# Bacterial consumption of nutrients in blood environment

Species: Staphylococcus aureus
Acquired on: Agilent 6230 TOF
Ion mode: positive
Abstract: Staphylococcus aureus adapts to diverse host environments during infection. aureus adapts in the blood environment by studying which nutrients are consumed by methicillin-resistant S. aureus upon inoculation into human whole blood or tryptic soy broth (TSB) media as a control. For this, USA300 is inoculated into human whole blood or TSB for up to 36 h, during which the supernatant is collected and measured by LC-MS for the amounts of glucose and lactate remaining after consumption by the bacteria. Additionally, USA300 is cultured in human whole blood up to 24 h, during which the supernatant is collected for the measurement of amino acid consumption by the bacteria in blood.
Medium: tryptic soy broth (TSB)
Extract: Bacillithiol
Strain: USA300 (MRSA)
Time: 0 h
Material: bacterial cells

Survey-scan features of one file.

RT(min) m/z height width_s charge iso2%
10.92 134.057 7.6e3 54 - -
10.93 227.058 2.2e4 8 - -
10.93 226.159 2.1e4 6 - -
10.93 211.085 1.4e4 4 - -
10.93 425.164 1.2e4 9 - -
10.93 172.107 1.2e4 7 - -
10.95 267.185 2.3e4 11 - -
10.95 267.046 1.6e4 8 - -
10.95 295.207 1.1e4 7 - -
10.97 245.062 3.1e4 7 - -
10.97 284.081 2.4e4 7 - -
10.97 268.107 1.7e4 5 - -
10.97 289.025 1.2e4 9 - -
10.97 293.164 9.2e3 10 - -
10.97 365.193 7.1e3 9 - -
10.98 247.168 1.1e4 11 - -
10.98 198.067 8.9e3 8 - -
10.98 365.187 8.4e3 18 - -
11.00 206.133 1.3e4 10 - -
11.02 305.167 1.2e4 73 - -
11.02 344.228 8.0e3 68 - -
11.03 369.236 8.4e3 13 - -
11.05 305.166 1.2e4 27 - -
11.05 143.069 8.4e3 23 - -
11.05 285.169 8.1e3 9 - -
11.05 140.031 7.7e3 13 - -
11.05 198.121 7.7e3 5 - -
11.05 172.112 7.6e3 17 - -
11.05 309.143 7.5e3 28 - -
11.07 87.090 3.1e4 150 - -
11.07 265.180 2.8e4 37 - -
11.07 311.152 1.2e4 28 - -
11.07 210.119 1.1e4 37 - -
11.07 284.915 8.5e3 109 - -
11.07 251.119 8.0e3 10 - -
11.08 166.101 1.1e4 18 - -
11.08 224.183 1.1e4 19 - -
11.08 458.379 8.6e3 8 - -
11.08 212.144 8.3e3 55 - -
11.08 327.140 7.8e3 18 - -
11.08 279.159 7.6e3 9 - -
11.10 391.174 1.7e4 7 - -
11.10 407.150 1.5e4 7 - -
11.10 253.128 9.0e3 8 - -
11.10 239.121 7.6e3 13 - -
11.10 279.156 7.4e3 9 - -
11.12 61.046 2.4e4 85 - -
11.12 588.414 1.5e4 26 2 -
11.12 266.167 1.0e4 7 - -
11.12 143.002 7.9e3 29 - -
11.13 409.188 2.1e4 23 1 -
11.15 284.081 2.3e4 6 - -
11.15 268.108 1.7e4 6 - -
11.15 216.926 1.3e4 113 - -
11.15 349.186 9.5e3 69 - -
11.17 280.188 8.4e3 8 - -
11.18 258.115 1.6e4 6 - -
11.18 520.345 7.5e3 15 - -
11.20 148.117 1.1e4 7 - -
11.22 58.065 1.9e4 16 - -
11.22 395.174 7.1e3 25 - -
11.23 430.918 1.3e4 86 - -
11.23 221.122 7.5e3 38 - -
11.25 381.205 7.4e3 19 - -
11.27 413.162 9.1e3 4 - -
11.28 488.877 7.9e3 101 - -
11.30 325.134 1.4e4 6 - -
11.30 341.109 1.1e4 4 - -
11.30 409.194 8.7e3 11 - -
11.32 152.115 2.6e4 11 - -
11.32 99.091 2.5e4 168 - -
11.32 182.141 2.3e4 47 - -
11.32 148.073 1.6e4 16 - -
11.32 266.165 9.4e3 10 - -
11.32 420.889 8.3e3 105 - -
11.33 87.055 3.6e4 180 - -
11.33 265.114 1.1e4 14 - -
11.33 286.091 8.1e3 12 - -
11.35 69.045 3.6e4 182 - -
11.35 267.126 8.1e3 10 - -
11.37 199.157 9.2e3 41 - -
11.37 185.125 7.7e3 4 - -
11.38 280.099 3.5e4 5 - -
11.38 258.115 1.7e4 7 - -
11.38 296.072 1.2e4 6 - -
11.38 399.194 7.9e3 51 - -
11.40 339.194 8.2e3 10 - -
11.40 198.122 7.9e3 20 - -
11.40 323.174 7.8e3 5 - -
11.43 440.178 2.2e4 10 - -
11.43 280.190 8.0e3 7 - -
11.43 287.095 7.6e3 35 - -
11.43 270.112 7.5e3 40 - -
11.45 266.170 9.2e3 22 - -
11.45 135.110 9.1e3 54 - -
11.47 265.176 2.1e4 39 - -
11.47 224.181 1.4e4 11 - -
11.47 305.162 9.5e3 53 - -
11.47 196.139 8.0e3 7 - -
11.48 170.128 1.3e4 10 - -
